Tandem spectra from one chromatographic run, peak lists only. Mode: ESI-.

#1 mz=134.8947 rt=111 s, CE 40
strong (>30%): 134.8949
medium (5-30%): 66.0099 108.0318
weak (<5%): 92.0257 93.0209 99.9259

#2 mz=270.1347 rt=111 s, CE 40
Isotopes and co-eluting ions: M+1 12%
strong (>30%): 202.0788 203.0867
medium (5-30%): 139.0773 183.0653 201.0713 202.0561 270.1356
weak (<5%): 89.0419 207.1029 210.9049 223.1352

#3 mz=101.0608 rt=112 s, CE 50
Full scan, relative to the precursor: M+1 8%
strong (>30%): 100.9463 101.0610
medium (5-30%): 100.9261 100.9341

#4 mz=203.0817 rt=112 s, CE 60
strong (>30%): 59.0138 201.0708
medium (5-30%): 50.0117 96.0563

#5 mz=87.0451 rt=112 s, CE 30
strong (>30%): 87.0453
medium (5-30%): 75.0787 83.8444

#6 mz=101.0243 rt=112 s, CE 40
strong (>30%): 81.9001

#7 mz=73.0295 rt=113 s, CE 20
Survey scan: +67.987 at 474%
strong (>30%): 50.2575 55.6394 63.4714 67.5082

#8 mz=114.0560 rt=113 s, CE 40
strong (>30%): 97.9311 114.0562
medium (5-30%): 55.8077 57.6516 62.3620 78.1718 92.8329 106.4666

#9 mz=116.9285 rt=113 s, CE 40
strong (>30%): 90.0096 100.9259
medium (5-30%): 66.0099 74.0247

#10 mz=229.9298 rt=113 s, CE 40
strong (>30%): 201.0719 202.0788 203.0865
weak (<5%): 55.4920

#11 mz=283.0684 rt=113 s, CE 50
strong (>30%): 202.0788 203.0868
medium (5-30%): 59.0139 201.0711 202.0558

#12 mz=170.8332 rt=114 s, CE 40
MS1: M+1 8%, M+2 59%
strong (>30%): 170.8334
medium (5-30%): 61.9885
weak (<5%): 66.0100 166.1291

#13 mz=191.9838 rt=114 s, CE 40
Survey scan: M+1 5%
strong (>30%): 59.0139
medium (5-30%): 61.9886 88.9806 132.9708 145.8655 176.9602
weak (<5%): 69.9847

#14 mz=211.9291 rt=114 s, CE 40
strong (>30%): 152.9160 167.9279 185.9402 202.0788 203.0871
medium (5-30%): 59.0139 63.9624 64.9705 108.9262 141.0014 149.9186 169.9087 187.9195 201.0715
weak (<5%): 52.0312 143.9918

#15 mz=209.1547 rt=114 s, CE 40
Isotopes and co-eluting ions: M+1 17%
strong (>30%): 201.0724 202.0788 203.0871 209.1547
medium (5-30%): 99.9260
weak (<5%): 198.1930

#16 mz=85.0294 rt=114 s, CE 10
strong (>30%): 85.0295
medium (5-30%): 57.9935

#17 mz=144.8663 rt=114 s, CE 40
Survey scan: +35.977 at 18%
strong (>30%): 144.8664
medium (5-30%): 57.0344 61.9883 66.0097 71.0502 100.9258

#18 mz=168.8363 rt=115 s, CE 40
strong (>30%): 168.8360
medium (5-30%): 82.8043 109.4507

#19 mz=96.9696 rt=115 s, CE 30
strong (>30%): 51.6179 59.6850 78.9593 90.3311 92.3057 96.9698

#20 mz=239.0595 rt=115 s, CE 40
strong (>30%): 59.0138 116.9284 194.9058 202.0788 203.0870 223.0282
medium (5-30%): 61.9883 74.9909 91.0222 142.9253 176.8958 201.0711
weak (<5%): 135.9662

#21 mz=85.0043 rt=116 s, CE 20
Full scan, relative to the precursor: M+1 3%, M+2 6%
strong (>30%): 65.0200 76.2758 82.9056

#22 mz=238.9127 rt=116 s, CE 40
strong (>30%): 59.0138 116.9286 194.9056 202.0788 203.0871 223.0284
medium (5-30%): 61.9884 74.9909 91.0220 142.9247 176.8960 201.0711 238.9137

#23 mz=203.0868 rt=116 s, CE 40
strong (>30%): 59.0138 201.0718 203.0869
weak (<5%): 66.0470 118.0045

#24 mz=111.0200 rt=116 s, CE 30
strong (>30%): 111.0203
medium (5-30%): 110.9757 111.0105 111.0303

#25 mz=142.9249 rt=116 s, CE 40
strong (>30%): 142.9248
medium (5-30%): 61.0182

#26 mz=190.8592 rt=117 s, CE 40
strong (>30%): 144.8665
medium (5-30%): 59.0139 61.9885 87.9833 131.9731 190.8604

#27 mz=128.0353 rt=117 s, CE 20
strong (>30%): 128.0352
medium (5-30%): 99.9943

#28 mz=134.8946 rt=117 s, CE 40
strong (>30%): 134.8947
medium (5-30%): 66.0098 93.0206 108.0316
weak (<5%): 92.0253 99.9258

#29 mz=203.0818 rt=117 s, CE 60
strong (>30%): 59.0139 201.0727
medium (5-30%): 112.1347

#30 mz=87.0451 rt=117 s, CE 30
strong (>30%): 87.0452
medium (5-30%): 60.7991 66.4674 68.6696 83.5197 84.6287

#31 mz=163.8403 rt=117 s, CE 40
strong (>30%): 163.8405
medium (5-30%): 61.9884 111.0233 143.8792

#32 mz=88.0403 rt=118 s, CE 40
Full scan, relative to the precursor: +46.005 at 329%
strong (>30%): 88.0401
medium (5-30%): 88.1685

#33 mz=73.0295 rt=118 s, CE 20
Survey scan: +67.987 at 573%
strong (>30%): 57.1561 61.5407

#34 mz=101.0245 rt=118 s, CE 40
strong (>30%): 101.0610
medium (5-30%): 100.9261 100.9339 100.9463

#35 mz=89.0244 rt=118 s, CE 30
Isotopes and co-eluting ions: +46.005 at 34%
strong (>30%): 89.0245
weak (<5%): 53.6605

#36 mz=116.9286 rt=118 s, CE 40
strong (>30%): 90.0097 100.9260
medium (5-30%): 64.0070 66.0096 106.9893

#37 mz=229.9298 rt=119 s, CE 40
strong (>30%): 202.0788 203.0866
medium (5-30%): 69.5595 201.0716
weak (<5%): 67.5745

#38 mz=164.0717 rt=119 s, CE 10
strong (>30%): 56.9218 90.8932 136.9170 147.0450 164.0718

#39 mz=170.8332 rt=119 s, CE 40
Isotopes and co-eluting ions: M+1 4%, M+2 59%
strong (>30%): 170.8332
medium (5-30%): 66.0100
weak (<5%): 60.9067 61.9884

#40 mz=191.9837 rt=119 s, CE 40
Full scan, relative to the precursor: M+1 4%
strong (>30%): 59.0139
medium (5-30%): 61.9885 132.9708 145.8653 176.9601
weak (<5%): 104.8925

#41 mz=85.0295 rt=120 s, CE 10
strong (>30%): 85.0297
medium (5-30%): 57.9933

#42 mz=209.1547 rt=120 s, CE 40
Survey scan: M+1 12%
strong (>30%): 201.0717 202.0788 203.0871 209.1548

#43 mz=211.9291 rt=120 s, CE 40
strong (>30%): 59.0139 167.9278 185.9401 201.0717 202.0788 203.0871
medium (5-30%): 63.9628 64.9704 108.9260 149.9191 152.9166 169.9090 187.9199

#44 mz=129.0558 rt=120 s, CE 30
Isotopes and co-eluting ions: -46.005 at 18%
strong (>30%): 129.0559
medium (5-30%): 55.2883

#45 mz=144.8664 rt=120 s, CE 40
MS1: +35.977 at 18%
strong (>30%): 66.0098 144.8664
medium (5-30%): 71.0503 100.9257 118.0158

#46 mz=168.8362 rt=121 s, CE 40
strong (>30%): 168.8362
medium (5-30%): 50.5794

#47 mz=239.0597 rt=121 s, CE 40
strong (>30%): 59.0138 116.9287 194.9061 202.0788 203.0869 223.0285
medium (5-30%): 61.9885 74.9910 91.0224 142.9250 176.8961 201.0715

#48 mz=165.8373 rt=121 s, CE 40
strong (>30%): 165.8373
medium (5-30%): 79.9573 116.5758
weak (<5%): 54.5095

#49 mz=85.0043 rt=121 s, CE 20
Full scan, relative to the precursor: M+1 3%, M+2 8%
strong (>30%): 59.2484 60.2997

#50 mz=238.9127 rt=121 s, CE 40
strong (>30%): 59.0139 116.9286 194.9061 202.0788 203.0866 223.0284
medium (5-30%): 61.9884 74.9909 91.0222 142.9248 149.0102 176.8960 201.0719 238.9140
weak (<5%): 220.9024

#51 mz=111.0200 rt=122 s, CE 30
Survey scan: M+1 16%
strong (>30%): 111.0200
medium (5-30%): 55.0191 59.9036 86.8755

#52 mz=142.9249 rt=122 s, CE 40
strong (>30%): 142.9248
weak (<5%): 59.0142 73.0295 116.0259

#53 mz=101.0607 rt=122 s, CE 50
strong (>30%): 100.9462 101.0607
medium (5-30%): 100.9261

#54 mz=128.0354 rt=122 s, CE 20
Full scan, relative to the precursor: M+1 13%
strong (>30%): 128.0354
medium (5-30%): 99.9944

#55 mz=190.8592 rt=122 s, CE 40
strong (>30%): 144.8665
medium (5-30%): 59.0137 61.9883 87.9830 131.9731 190.8600

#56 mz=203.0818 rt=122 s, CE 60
strong (>30%): 59.0138 201.0721
medium (5-30%): 174.0046 174.9389

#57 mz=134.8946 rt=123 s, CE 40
strong (>30%): 134.8947
medium (5-30%): 66.0098 93.0207 108.0317
weak (<5%): 65.0145 91.0317 92.0257 99.9260

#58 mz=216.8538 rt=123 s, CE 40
strong (>30%): 59.0138 174.9923
medium (5-30%): 61.9883 116.9285 199.8511 201.0724 202.0788 203.0865 216.8536

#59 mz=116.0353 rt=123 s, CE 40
strong (>30%): 99.9258

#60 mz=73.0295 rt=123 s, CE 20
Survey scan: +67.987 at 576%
strong (>30%): 67.2419

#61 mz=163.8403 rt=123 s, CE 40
strong (>30%): 163.8403
medium (5-30%): 61.9886 147.0457

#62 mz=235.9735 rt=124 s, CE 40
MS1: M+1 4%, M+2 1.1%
strong (>30%): 59.0139
medium (5-30%): 60.0173 116.9287 133.9680 201.0718 202.0788 203.0870
weak (<5%): 177.9582

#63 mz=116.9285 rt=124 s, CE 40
strong (>30%): 90.0098 100.9259
medium (5-30%): 52.0295 66.0096 74.0248 87.0955 113.8819

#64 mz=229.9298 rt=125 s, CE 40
strong (>30%): 201.0718 202.0788 203.0870
weak (<5%): 62.8950 108.8809

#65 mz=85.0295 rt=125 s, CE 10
strong (>30%): 57.9934 85.0298

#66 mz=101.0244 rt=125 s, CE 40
strong (>30%): 77.1034

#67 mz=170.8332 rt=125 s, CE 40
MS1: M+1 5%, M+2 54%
strong (>30%): 170.8335
medium (5-30%): 61.9884 66.0098
weak (<5%): 145.0278

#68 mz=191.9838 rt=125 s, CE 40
strong (>30%): 59.0139
medium (5-30%): 61.9885 132.9705 145.8648 146.8635 176.9599
weak (<5%): 82.9528

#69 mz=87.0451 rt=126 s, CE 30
strong (>30%): 59.6347 65.9200 87.0453

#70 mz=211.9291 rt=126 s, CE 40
strong (>30%): 167.9272 185.9402 201.0723 202.0788 203.0870
medium (5-30%): 59.0139 64.9706 108.9260 141.0016 149.9196 152.9163 169.9087 187.9199

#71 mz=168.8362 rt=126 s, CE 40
strong (>30%): 168.8363
medium (5-30%): 63.7814 125.6512
weak (<5%): 59.4615 79.2656 94.2942 156.6451

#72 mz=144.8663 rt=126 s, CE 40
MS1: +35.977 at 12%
strong (>30%): 66.0100 144.8666
medium (5-30%): 83.8950 133.0814

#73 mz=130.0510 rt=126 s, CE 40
strong (>30%): 85.6444 106.2103 108.1712 119.9881

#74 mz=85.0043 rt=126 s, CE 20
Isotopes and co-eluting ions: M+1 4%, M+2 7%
strong (>30%): 64.3474 65.2736

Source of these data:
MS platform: Thermo Orbitrap Exploris 120
Sample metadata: run type: pooled QC; chromatography: HILIC; Atlantis Premier BEH Z-HILIC Column (2.1 × 100 mm, 1.7 μm); material: Colon
Project: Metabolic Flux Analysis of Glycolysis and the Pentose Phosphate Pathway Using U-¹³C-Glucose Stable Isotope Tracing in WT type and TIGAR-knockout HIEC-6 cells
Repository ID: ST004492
